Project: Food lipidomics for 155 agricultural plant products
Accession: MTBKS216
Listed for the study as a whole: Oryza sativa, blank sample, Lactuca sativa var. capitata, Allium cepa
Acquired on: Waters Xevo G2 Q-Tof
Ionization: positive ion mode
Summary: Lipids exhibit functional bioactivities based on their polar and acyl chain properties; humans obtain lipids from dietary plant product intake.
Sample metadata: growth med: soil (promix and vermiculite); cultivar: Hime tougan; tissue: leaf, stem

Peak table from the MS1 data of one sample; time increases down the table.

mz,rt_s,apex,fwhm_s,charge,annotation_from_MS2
651.566,306,3.0e3,6,-,
708.511,306,2.5e3,6,-,
903.564,306,2.1e3,7,-,
652.586,307,7.4e3,9,1,
479.480,307,7.4e3,7,-,
551.420,307,3.6e3,9,-,
610.471,307,3.3e3,6,-,
800.654,307,2.9e3,11,-,
575.500,309,2.2e4,8,1,
814.630,309,1.1e4,9,1,PC 38:2; C46H88NO8P [M+H]+
844.602,309,6.5e3,12,-,
925.528,309,2.8e3,11,-,
569.433,309,1.9e3,8,-,
885.549,311,7.0e4,7,1,
636.554,311,3.1e4,7,1,
654.599,311,3.1e4,9,-,
1340.302,315,2.6e3,6,1,
893.538,316,9.6e5,10,1,
893.871,316,2.7e3,6,-,
1341.806,316,2.5e3,6,1,
894.634,317,7.7e3,6,-,
894.881,317,2.8e3,5,1,
892.530,318,1.1e5,8,-,
570.441,318,9.5e3,8,1,
891.524,318,5.0e3,12,-,
844.684,320,3.9e4,6,1,C48H93NO10 [M+H]+
798.598,320,9.5e3,6,1,
907.519,320,6.8e3,10,1,
937.531,320,5.3e3,8,1,
552.431,321,4.3e4,17,1,
885.547,321,1.3e4,9,1,
586.538,321,2.2e3,7,-,
624.555,321,2.0e3,7,-,
852.668,323,1.1e4,7,1,
758.568,323,5.9e3,44,-,PC 34:2; C42H80NO8P [M+H]+
786.600,323,5.4e3,17,1,
870.621,323,5.3e3,25,-,
788.615,323,3.9e3,14,1,
612.555,325,2.0e4,8,-,DG 34:1; C37H70O5 [M+NH4]+
953.572,325,5.5e3,9,1,
782.568,325,2.5e3,38,1,
954.599,325,2.0e3,17,-,
747.608,325,2.0e3,11,1,
826.681,327,1.7e4,8,1,
668.618,327,1.0e4,6,-,
808.669,327,3.1e3,8,-,
840.652,327,2.9e3,15,1,
760.578,327,2.3e3,34,-,
535.429,329,2.5e4,14,1,
749.624,329,1.8e4,7,1,
545.507,329,1.1e4,6,-,
551.425,329,3.7e3,22,-,
554.440,329,3.7e3,11,-,
976.743,329,3.4e3,9,-,
577.522,329,3.3e3,9,-,
784.580,329,2.2e3,42,-,
974.735,331,3.4e3,6,-,
814.634,331,3.1e3,19,-,
756.555,331,2.7e3,32,1,
578.520,331,2.3e3,9,-,
800.616,333,5.0e4,14,1,PE 40:2; C45H86NO8P [M+H]+
852.673,333,1.1e4,8,1,
858.702,333,9.9e3,6,-,
812.621,333,4.4e3,10,-,
893.544,335,3.0e5,8,1,
638.571,335,2.7e4,10,1,DG 36:2; C39H72O5 [M+NH4]+
892.537,337,2.5e4,8,-,
952.589,337,1.9e3,6,-,
507.512,339,9.3e3,6,-,
828.683,339,6.6e3,18,-,
525.522,339,5.2e3,8,-,
873.578,339,3.1e3,17,-,
759.571,339,2.5e3,38,-,
854.687,341,8.0e4,7,1,C53H92NO7+
1575.180,341,8.9e3,9,-,
872.644,341,4.7e3,12,-,
682.553,341,3.4e3,6,-,
873.636,341,3.0e3,8,-,
593.589,341,2.0e3,7,-,
682.633,343,2.7e5,6,1,C42H83NO5 [M+H]+
1364.270,343,8.3e3,4,-,
740.689,343,5.7e3,7,-,
1044.775,343,5.5e3,7,1,
741.698,343,4.8e3,6,-,
652.624,343,3.9e3,6,-,
1366.279,343,3.0e3,4,-,
979.752,343,2.2e3,7,-,
780.550,343,2.2e3,23,-,
1386.248,343,2.0e3,4,-,
915.567,344,2.5e3,10,-,
815.746,344,1.8e3,7,-,
643.564,345,3.4e3,8,-,
816.648,345,2.5e3,14,1,
872.718,346,4.2e4,6,1,C50H97NO10 [M+H]+
826.632,346,3.5e4,7,1,PE 42:3; C47H88NO8P [M+H]+
842.667,346,7.7e3,12,1,
710.665,346,2.9e3,6,-,
1071.795,346,2.2e3,8,-,
760.591,346,2.0e3,10,1,
894.703,348,2.0e3,9,1,
869.559,349,8.3e3,7,1,
814.632,349,7.2e3,8,1,
1000.761,349,4.3e3,9,1,
855.691,350,1.2e4,7,-,
887.569,350,4.3e3,8,1,
1052.778,351,6.3e4,8,1,
1094.824,351,3.9e3,6,1,
1058.740,351,2.6e3,6,-,
684.648,353,4.7e4,7,1,
830.685,353,1.2e4,7,-,
640.587,355,2.7e3,9,1,
894.538,355,2.6e3,18,-,
802.630,355,2.6e3,10,-,
666.637,357,5.5e4,7,1,
696.649,357,2.9e4,7,-,
1002.762,357,6.0e3,5,1,
856.700,359,8.7e4,7,1,C53H94NO7+
1046.785,359,1.6e4,7,1,
798.637,359,1.1e4,9,1,
724.689,359,2.8e3,7,-,
840.645,361,3.0e3,14,-,
823.669,362,3.8e3,11,-,
818.680,362,3.1e3,9,-,
828.645,364,7.1e4,7,1,PE 42:2; C47H90NO8P [M+H]+
830.671,364,2.5e4,9,-,
747.605,364,2.2e4,11,1,
782.642,364,2.0e4,9,1,
831.685,364,1.1e4,9,-,
765.619,364,6.6e3,7,-,
824.686,364,5.1e3,7,1,
840.655,364,2.7e3,16,-,
1028.774,364,2.0e3,15,-,
540.532,365,4.2e3,10,-,
764.632,365,1.9e3,15,-,
871.568,368,1.2e6,10,1,
668.652,368,2.2e4,6,-,
872.655,368,1.3e4,9,-,
648.605,368,8.2e3,6,-,
670.658,368,2.5e3,6,-,
873.452,368,2.4e3,12,-,
1054.787,369,1.9e4,6,1,
856.689,369,3.2e3,8,-,
871.711,369,3.2e3,19,-,
845.709,369,2.0e3,10,-,
832.698,371,6.8e4,8,1,C51H90O7 [M+NH4]+
1022.782,371,2.0e4,10,1,
401.286,371,5.3e3,10,-,
871.725,371,3.1e3,10,-,
871.417,371,3.0e3,17,-,
710.661,373,1.2e5,6,1,
569.431,373,1.0e4,18,1,
568.424,373,5.5e3,10,-,
165.128,373,2.2e3,14,-,
854.657,375,1.0e4,9,1,
1048.799,375,9.5e3,8,1,
900.745,375,3.6e3,6,-,
858.714,378,2.1e4,7,1,
842.662,378,8.1e3,9,1,
870.693,378,4.2e3,16,-,
1030.791,381,2.1e4,7,1,
712.678,382,1.3e4,7,1,
1460.953,382,3.5e3,11,1,
830.659,382,3.1e3,7,1,
747.607,385,2.9e3,7,-,
648.607,385,2.8e3,8,-,
1024.798,386,1.1e4,6,1,C59H110NO12+
1056.806,386,6.9e3,5,1,
694.668,387,9.7e3,6,1,
724.677,387,5.3e3,6,-,
553.437,388,4.4e4,19,1,
552.430,388,1.6e4,10,-,
856.674,392,1.7e4,7,1,PE 44:2; C49H94NO8P [M+H]+
830.707,393,4.0e3,5,1,
782.642,393,3.4e3,10,-,
814.660,395,2.7e3,6,-,
1051.830,396,1.9e3,5,1,
696.684,397,4.2e3,5,1,
1032.807,397,1.9e3,3,1,
860.730,399,9.3e3,5,1,
1462.970,399,5.0e3,10,1,
738.694,401,6.2e3,5,1,
873.589,404,2.2e3,2,-,
882.693,405,3.8e3,6,1,
1058.819,406,4.0e3,4,1,
873.575,406,2.2e3,2,-,
870.691,407,5.3e3,5,1,
698.659,410,4.6e3,6,1,
749.620,410,2.5e3,7,-,
758.719,410,1.9e3,6,1,
391.283,410,1.8e3,37,1,
716.668,410,8.3e4,6,1,
805.539,410,7.7e3,5,1,
681.631,410,5.0e3,6,1,
1052.831,410,2.3e3,6,1,
1464.988,411,3.9e3,9,1,
829.706,415,2.3e3,3,1,
864.632,416,2.5e4,5,1,
922.688,416,1.9e3,6,1,
1464.994,419,2.4e3,4,-,
519.513,419,2.9e3,3,1,
884.711,420,1.2e4,7,1,PE 46:2; C51H98NO8P [M+H]+
519.516,420,2.3e3,3,1,
715.653,421,2.7e3,5,-,
714.654,422,5.6e3,5,1,
766.649,424,3.6e4,5,1,
855.522,424,9.1e3,6,1,
749.621,425,5.6e3,6,1,
748.615,425,5.0e3,7,-,
1467.007,425,2.0e3,13,-,
812.653,428,6.6e4,5,1,
795.627,428,1.2e4,5,1,
853.680,428,9.6e3,6,-,
651.627,428,4.5e3,6,1,
197.082,428,4.4e3,6,-,
840.688,428,4.0e3,6,-,
854.692,429,1.2e4,5,1,
698.587,429,9.2e3,6,1,
903.530,429,3.7e3,7,1,
901.525,429,3.3e3,9,1,
768.659,430,7.4e3,10,-,
857.535,431,3.1e3,6,1,
890.721,432,8.2e4,5,1,
932.761,433,1.2e4,5,1,
931.748,433,7.6e3,5,-,
895.679,433,2.4e3,5,1,
1006.808,433,2.0e3,4,1,
960.765,433,2.0e3,6,1,
904.736,433,1.9e3,4,-,
535.429,437,1.2e4,8,-,
594.478,437,6.6e3,8,1,
840.706,438,3.1e3,3,1,
695.701,438,2.8e3,7,-,
637.648,439,2.2e4,5,1,
696.718,439,4.4e3,5,-,
381.407,439,3.3e3,6,-,
391.285,443,1.9e3,16,1,
866.720,443,5.0e3,6,1,
892.736,448,2.4e5,6,1,TG 54:8; C57H94O6 [M+NH4]+
934.774,448,2.2e4,6,1,
933.762,448,1.8e4,6,-,
920.768,448,6.5e3,6,1,
897.692,448,3.6e3,5,-,
1009.829,448,2.8e3,6,-,
906.750,448,2.5e3,6,1,
912.735,448,2.0e3,10,-,
784.731,449,3.1e4,6,1,
873.597,449,3.0e3,8,1,
651.662,452,3.6e3,7,-,
704.633,453,3.6e3,9,1,
880.735,453,3.1e3,5,1,
679.658,454,1.3e4,6,1,
842.721,454,8.2e3,6,1,
1008.832,455,4.0e3,20,1,
537.441,457,1.0e5,11,1,
536.435,457,9.7e4,16,-,
651.630,457,3.5e3,4,-,
444.373,457,1.9e3,10,-,
1181.780,458,2.3e3,7,-,
149.931,458,1.9e3,14,-,
535.428,459,1.9e4,9,-,
581.433,459,1.7e4,8,1,
553.438,459,9.4e3,8,1,
868.736,462,1.0e5,6,1,TG 52:6; C55H94O6 [M+NH4]+
910.769,462,8.7e3,6,-,
909.762,462,8.0e3,9,-,
894.751,464,2.8e5,10,1,TG 54:7; C57H96O6 [M+NH4]+
936.790,464,2.4e4,9,1,
935.778,464,1.9e4,9,-,
409.440,464,5.0e3,6,-,
923.786,464,4.2e3,9,-,
1024.854,464,1.9e3,7,-,
665.678,466,3.9e4,7,1,
723.728,466,3.4e3,9,1,
1010.844,466,2.7e3,17,1,
994.858,469,2.3e3,13,-,
818.717,469,2.2e3,9,-,
819.724,469,2.0e3,9,-,
844.738,471,9.2e3,7,-,
882.747,471,2.8e3,11,-,
880.705,471,2.2e3,9,-,
766.646,472,6.6e5,7,1,
855.517,472,2.2e4,7,1,
749.621,472,1.6e4,7,-,
808.690,472,8.8e3,9,1,
771.605,472,7.7e3,7,1,
787.574,472,2.3e3,7,-,
870.751,477,1.4e5,7,1,
912.791,477,1.5e4,7,1,
911.779,477,1.1e4,8,-,
875.710,477,4.2e3,5,1,
1036.872,477,2.4e3,10,1,
884.764,477,1.9e3,9,-,
707.689,479,1.2e4,9,1,
896.767,481,2.1e5,7,1,TG 54:6; C57H98O6 [M+NH4]+
938.807,481,1.9e4,9,1,
937.792,481,1.5e4,7,-,C59H105N2O6+
924.797,481,7.0e3,9,1,
1012.850,481,3.0e3,9,-,
902.730,481,2.9e3,7,-,
966.814,483,3.0e3,9,1,
910.783,483,2.4e3,9,-,
679.658,485,1.3e4,7,1,
696.683,485,6.2e3,7,1,
737.713,485,3.8e3,6,-,
738.724,485,3.3e3,7,-,
658.611,486,1.9e3,6,-,
922.784,488,3.9e3,5,1,
884.772,490,2.5e3,9,1,
871.568,490,1.9e3,29,-,
682.649,490,4.6e3,6,1,
751.765,490,4.6e3,7,-,
409.440,490,1.9e3,6,-,
693.709,491,4.2e4,7,1,
752.777,491,6.5e3,7,1,
738.764,491,2.8e3,6,-,
437.471,491,4.8e3,6,1,
846.752,493,2.0e4,5,1,TG 50:3; C53H96O6 [M+NH4]+
888.788,493,2.8e3,7,1,
887.780,493,2.3e3,8,-,
914.809,495,1.4e4,7,1,
877.728,495,3.4e3,9,1,
988.852,495,2.0e3,10,-,
872.767,496,1.0e5,7,1,
913.795,496,8.8e3,8,-,
898.781,500,1.2e5,7,1,TG 54:5; C57H100O6 [M+NH4]+
940.820,500,1.4e4,8,1,
939.809,500,8.9e3,8,-,
926.811,500,4.8e3,10,1,
1014.865,500,2.7e3,8,1,
968.825,500,2.5e3,8,1,
903.744,501,3.9e3,6,1,
992.838,501,2.6e3,8,1,
796.736,501,1.9e3,15,-,
912.798,501,1.9e3,6,-,
672.627,503,4.3e3,7,1,
822.754,505,2.6e3,8,1,
707.722,505,2.1e3,6,-,
735.717,506,1.5e4,7,1,
924.795,506,4.4e3,6,1,
794.785,506,3.2e3,5,1,
793.766,506,1.9e3,7,-,
994.851,507,3.6e3,7,-,
994.860,508,3.3e3,6,-,
886.775,509,1.9e3,7,1,
848.765,511,2.0e4,6,1,TG 50:2; C53H98O6 [M+NH4]+
890.805,511,4.0e3,6,1,
889.791,511,2.5e3,7,-,
707.688,512,1.9e4,8,1,
724.714,512,1.2e4,6,1,
765.741,512,5.6e3,8,-,
766.750,514,5.8e3,6,1,
874.783,515,5.2e4,6,1,C55H104NO6+
916.823,515,8.3e3,5,1,
915.812,515,5.8e3,6,-,
877.786,515,2.1e3,9,-,
851.760,515,1.9e3,9,-,
686.642,516,3.3e3,7,1,
903.825,518,2.2e3,8,-,
900.798,519,5.2e4,9,1,C57H106NO6+
721.741,519,2.0e4,7,1,
942.839,519,7.5e3,10,1,
941.824,519,5.5e3,10,-,
905.750,519,2.1e3,10,-,
779.796,519,2.0e3,9,-,
690.618,520,2.8e3,7,1,
928.828,520,2.4e3,8,1,
780.810,521,2.4e3,7,-,
927.817,524,3.2e3,6,-,
862.781,524,2.2e3,6,1,
704.632,525,6.0e3,6,-,
409.380,526,4.9e3,7,1,
705.635,526,3.0e3,6,1,
1020.869,526,2.6e3,5,-,
824.767,528,3.3e3,6,-,
690.613,528,2.5e3,2,-,
888.802,528,2.0e3,4,1,
391.284,529,1.9e3,6,-,
825.772,529,1.9e3,6,1,
964.811,529,5.8e3,9,1,
690.616,530,4.2e3,3,1,
926.814,530,4.3e3,6,-,
822.814,532,2.7e3,4,1,
850.783,532,6.7e3,6,1,
763.750,533,7.7e3,6,1,
1022.887,533,3.0e3,5,1,
700.657,533,2.6e3,6,1,
871.571,533,1.9e3,17,-,
853.778,533,1.8e3,4,-,
917.826,535,2.3e3,8,-,
876.797,535,1.7e4,9,-,TG 52:2; C55H102O6 [M+NH4]+
790.740,535,5.2e3,6,1,
878.805,535,3.3e3,9,1,
918.836,535,2.9e3,8,-,
877.803,537,1.0e4,9,-,
675.600,538,3.0e3,9,-,
692.631,539,1.2e4,7,1,
718.645,539,3.1e3,7,1,
397.380,540,1.9e3,7,-,
902.814,541,1.8e4,9,1,TG 54:3; C57H104O6 [M+NH4]+
944.851,541,2.9e3,9,1,
